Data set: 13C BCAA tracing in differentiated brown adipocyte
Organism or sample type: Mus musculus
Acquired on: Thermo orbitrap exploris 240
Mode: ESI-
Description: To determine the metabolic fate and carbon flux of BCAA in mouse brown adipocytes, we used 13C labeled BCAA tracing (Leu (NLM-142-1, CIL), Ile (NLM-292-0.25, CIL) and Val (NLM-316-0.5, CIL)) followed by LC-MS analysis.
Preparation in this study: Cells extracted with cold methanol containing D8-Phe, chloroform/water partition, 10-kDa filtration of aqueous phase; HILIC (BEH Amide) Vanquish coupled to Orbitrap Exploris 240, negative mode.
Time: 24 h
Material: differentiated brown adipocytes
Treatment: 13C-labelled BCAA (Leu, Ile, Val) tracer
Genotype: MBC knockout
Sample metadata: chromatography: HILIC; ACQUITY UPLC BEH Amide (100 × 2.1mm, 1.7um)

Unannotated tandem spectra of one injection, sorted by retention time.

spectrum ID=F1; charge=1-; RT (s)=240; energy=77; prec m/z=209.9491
       Product m/z  RelativeIntensity
           61.9883                100
          209.9490                 27
//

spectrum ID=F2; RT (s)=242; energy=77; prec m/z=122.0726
       Product m/z  RelativeIntensity
           76.0396                100
          122.0726                 32
           61.9883                 23
           61.0205                 17
           79.9573                  6
           58.0290                  4
//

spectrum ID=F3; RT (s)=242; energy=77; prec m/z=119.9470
       Product m/z  RelativeIntensity
           61.9884                100
          119.9471                  7
           59.0139                  5
           45.9935                  3
           76.0396                  3
//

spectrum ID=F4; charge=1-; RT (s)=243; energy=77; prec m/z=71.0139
       Product m/z  RelativeIntensity
           71.0139                100
           41.0033                 17
           43.0189                  6
           53.0034                  4
           44.9982                  3
           41.9986                  3
           69.1169                  2
           61.4386                  2
           53.9729                  2
           53.0915                  2
           50.4548                  2
           48.5642                  2
           49.2964                  2
           49.0179                  2
//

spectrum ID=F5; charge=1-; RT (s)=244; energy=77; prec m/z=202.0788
       Product m/z  RelativeIntensity
           59.0139                100
           61.9885                 14
          144.8697                  7
          159.0336                  5
          174.9929                  5
           61.0180                  4
           83.0655                  4
          108.9862                  3
//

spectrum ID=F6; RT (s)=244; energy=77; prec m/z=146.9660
       Product m/z  RelativeIntensity
           61.9884                100
           45.9935                  3
//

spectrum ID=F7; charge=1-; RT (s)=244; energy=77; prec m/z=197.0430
       Product m/z  RelativeIntensity
           61.9884                100
          178.9842                  6
          134.8657                  5
//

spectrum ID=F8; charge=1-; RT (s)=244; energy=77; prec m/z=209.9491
       Product m/z  RelativeIntensity
           61.9884                100
          209.9491                 28
//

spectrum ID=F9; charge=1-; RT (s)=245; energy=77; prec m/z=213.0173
       Product m/z  RelativeIntensity
           61.9884                100
          197.9922                 72
          168.9901                 47
          170.9377                 44
          113.0360                 43
          213.0153                 37
           54.0525                 26
           63.9926                 24
           60.0418                 23
          154.1156                 21
//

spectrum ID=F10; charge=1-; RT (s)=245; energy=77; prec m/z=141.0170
       Product m/z  RelativeIntensity
           59.0139                100
//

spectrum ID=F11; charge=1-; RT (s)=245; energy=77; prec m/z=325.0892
       Product m/z  RelativeIntensity
           61.9884                100
//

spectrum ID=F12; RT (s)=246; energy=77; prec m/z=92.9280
       Product m/z  RelativeIntensity
           92.9280                100
           65.0146                  9
           80.0020                  6
//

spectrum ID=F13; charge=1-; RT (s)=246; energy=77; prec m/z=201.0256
       Product m/z  RelativeIntensity
           59.0139                100
          201.0256                 13
           61.9884                  8
          157.0357                  7
          159.0149                  3
//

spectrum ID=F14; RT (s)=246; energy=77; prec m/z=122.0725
       Product m/z  RelativeIntensity
           61.9884                100
           61.0206                 66
          122.0727                 29
           79.9574                 26
           76.0396                 21
           94.9808                 12
           94.0300                  4
           45.9935                  3
//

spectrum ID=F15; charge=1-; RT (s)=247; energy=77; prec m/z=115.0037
       Product m/z  RelativeIntensity
           71.0139                100
          115.0038                 46
           41.0033                 10
           44.9982                  9
           43.0189                  8
           87.0088                  4
//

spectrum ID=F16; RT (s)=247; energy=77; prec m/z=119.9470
       Product m/z  RelativeIntensity
           61.9884                100
          119.9471                  6
//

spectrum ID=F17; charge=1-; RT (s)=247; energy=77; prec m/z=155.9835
       Product m/z  RelativeIntensity
           59.0139                100
          112.9226                 35
           61.9885                  4
//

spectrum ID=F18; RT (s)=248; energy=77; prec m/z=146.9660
       Product m/z  RelativeIntensity
           61.9884                100
           45.9935                  3
//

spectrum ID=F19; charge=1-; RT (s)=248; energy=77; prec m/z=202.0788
       Product m/z  RelativeIntensity
           59.0139                100
           61.9883                 23
          159.0330                  5
           60.0173                  4
          174.9928                  3
          160.9769                  3
          175.0603                  3
//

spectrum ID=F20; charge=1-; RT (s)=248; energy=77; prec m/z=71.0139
       Product m/z  RelativeIntensity
           71.0139                100
           41.0033                 14
           43.0189                  4
           51.9719                  2
           45.4894                  2
           40.0821                  2
           40.6615                  2
//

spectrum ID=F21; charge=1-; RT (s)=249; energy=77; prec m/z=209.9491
       Product m/z  RelativeIntensity
           61.9884                100
          209.9490                 25
//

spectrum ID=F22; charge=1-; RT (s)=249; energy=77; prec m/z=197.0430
       Product m/z  RelativeIntensity
           61.9883                100
          178.9838                  6
          134.8658                  4
//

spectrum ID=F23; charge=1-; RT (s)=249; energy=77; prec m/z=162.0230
       Product m/z  RelativeIntensity
          134.0236                100
           90.0100                 20
           59.0140                 16
          117.0208                 14
           61.9885                 11
           45.9935                  7
           41.9987                  7
           66.0099                  6
          147.0453                  6
          122.1633                  6
           49.0392                  6
           87.8867                  6
          109.1309                  6
//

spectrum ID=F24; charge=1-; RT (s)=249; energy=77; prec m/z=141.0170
       Product m/z  RelativeIntensity
           59.0139                100
//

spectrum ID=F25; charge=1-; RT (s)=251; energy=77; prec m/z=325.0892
       Product m/z  RelativeIntensity
           61.9884                100
//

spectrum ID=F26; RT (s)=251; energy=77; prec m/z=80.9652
       Product m/z  RelativeIntensity
           80.9652                100
           63.9625                  1
//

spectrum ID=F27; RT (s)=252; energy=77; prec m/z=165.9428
       Product m/z  RelativeIntensity
           61.9884                100
          101.9809                 30
           80.9652                  7
          136.0169                  4
           41.9986                  3
//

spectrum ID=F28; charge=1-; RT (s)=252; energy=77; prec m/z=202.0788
       Product m/z  RelativeIntensity
           59.0139                100
           61.9884                 24
          174.9930                  8
          159.0335                  6
          129.0564                  4
//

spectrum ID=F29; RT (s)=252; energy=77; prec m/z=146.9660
       Product m/z  RelativeIntensity
           61.9884                100
           45.9935                  3
//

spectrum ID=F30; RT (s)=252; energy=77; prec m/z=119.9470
       Product m/z  RelativeIntensity
           61.9884                100
          119.9472                  6
           45.9935                  3
//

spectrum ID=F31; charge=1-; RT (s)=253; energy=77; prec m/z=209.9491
       Product m/z  RelativeIntensity
           61.9884                100
          209.9491                 29
//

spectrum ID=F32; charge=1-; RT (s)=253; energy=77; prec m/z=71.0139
       Product m/z  RelativeIntensity
           71.0139                100
           41.0033                 18
           43.0189                  4
           41.3140                  3
           44.4279                  3
           58.5081                  3
           50.1055                  3
           54.7594                  3
//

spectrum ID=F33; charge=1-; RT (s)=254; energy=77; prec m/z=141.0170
       Product m/z  RelativeIntensity
           59.0138                100
//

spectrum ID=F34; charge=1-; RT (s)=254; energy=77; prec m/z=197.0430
       Product m/z  RelativeIntensity
           61.9884                100
          178.9837                  9
          134.8658                  5
           76.9702                  3
//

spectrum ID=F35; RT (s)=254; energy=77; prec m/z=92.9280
       Product m/z  RelativeIntensity
           92.9280                100
           45.3682                 10
           66.2959                 10
           78.6459                 10
           52.7327                 10
           42.7054                 10
           58.7593                  9
           48.1790                  9
//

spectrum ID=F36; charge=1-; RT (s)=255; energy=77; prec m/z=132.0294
       Product m/z  RelativeIntensity
           87.0362                100
          132.0295                 21
           59.0413                 16
           44.9982                 14
           41.0307                 12
           69.0257                  4
           88.0399                  3
           71.0141                  3
//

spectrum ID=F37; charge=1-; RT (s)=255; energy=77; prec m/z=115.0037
       Product m/z  RelativeIntensity
           71.0139                100
          115.0038                 47
           41.0033                 13
           44.9982                  8
           43.0189                  7
//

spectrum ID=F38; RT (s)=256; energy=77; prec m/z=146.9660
       Product m/z  RelativeIntensity
           61.9884                100
           45.9934                  3
//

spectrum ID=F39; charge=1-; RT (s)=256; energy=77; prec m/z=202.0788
       Product m/z  RelativeIntensity
           59.0139                100
           61.9883                 24
          174.9929                  5
          159.0338                  5
//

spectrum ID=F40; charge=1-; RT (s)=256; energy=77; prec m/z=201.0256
       Product m/z  RelativeIntensity
           59.0139                100
          201.0255                 11
          157.0357                  7
           61.9884                  5
//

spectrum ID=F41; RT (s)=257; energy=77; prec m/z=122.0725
       Product m/z  RelativeIntensity
           91.0586                100
           61.9884                 65
          122.0726                 44
           61.0206                 29
           79.9574                 15
           94.9809                  8
           94.0298                  3
//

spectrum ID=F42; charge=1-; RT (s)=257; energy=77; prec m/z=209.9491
       Product m/z  RelativeIntensity
           61.9884                100
          209.9491                 29
//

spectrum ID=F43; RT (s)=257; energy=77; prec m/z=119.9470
       Product m/z  RelativeIntensity
           61.9884                100
          119.9472                  6
//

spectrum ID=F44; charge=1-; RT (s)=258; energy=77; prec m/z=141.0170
       Product m/z  RelativeIntensity
           59.0139                100
//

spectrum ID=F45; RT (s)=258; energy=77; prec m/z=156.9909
       Product m/z  RelativeIntensity
           59.0139                100
          112.9225                 31
//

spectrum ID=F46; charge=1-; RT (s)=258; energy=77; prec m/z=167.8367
       Product m/z  RelativeIntensity
          132.8680                100
          167.8358                 21
          125.1166                  7
           70.0793                  6
//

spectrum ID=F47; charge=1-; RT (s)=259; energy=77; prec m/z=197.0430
       Product m/z  RelativeIntensity
           61.9884                100
          178.9836                 11
          134.8655                  8
           76.9702                  6
//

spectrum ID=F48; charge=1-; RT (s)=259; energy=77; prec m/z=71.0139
       Product m/z  RelativeIntensity
           71.0139                100
           41.0033                 19
           57.5103                  4
           43.0190                  4
           51.1258                  4
           40.8572                  3
           42.4903                  3
           48.1981                  3
//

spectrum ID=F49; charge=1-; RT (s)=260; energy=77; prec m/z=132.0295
       Product m/z  RelativeIntensity
           87.0362                100
          132.0295                 23
           59.0413                 18
           44.9982                 16
           41.0308                 12
           69.0258                  3
//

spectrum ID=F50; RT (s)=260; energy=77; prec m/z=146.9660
       Product m/z  RelativeIntensity
           61.9884                100
           45.9935                  3
//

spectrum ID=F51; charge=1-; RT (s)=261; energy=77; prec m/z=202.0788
       Product m/z  RelativeIntensity
           59.0139                100
           61.9883                 24
          174.9929                  6
          159.0333                  6
//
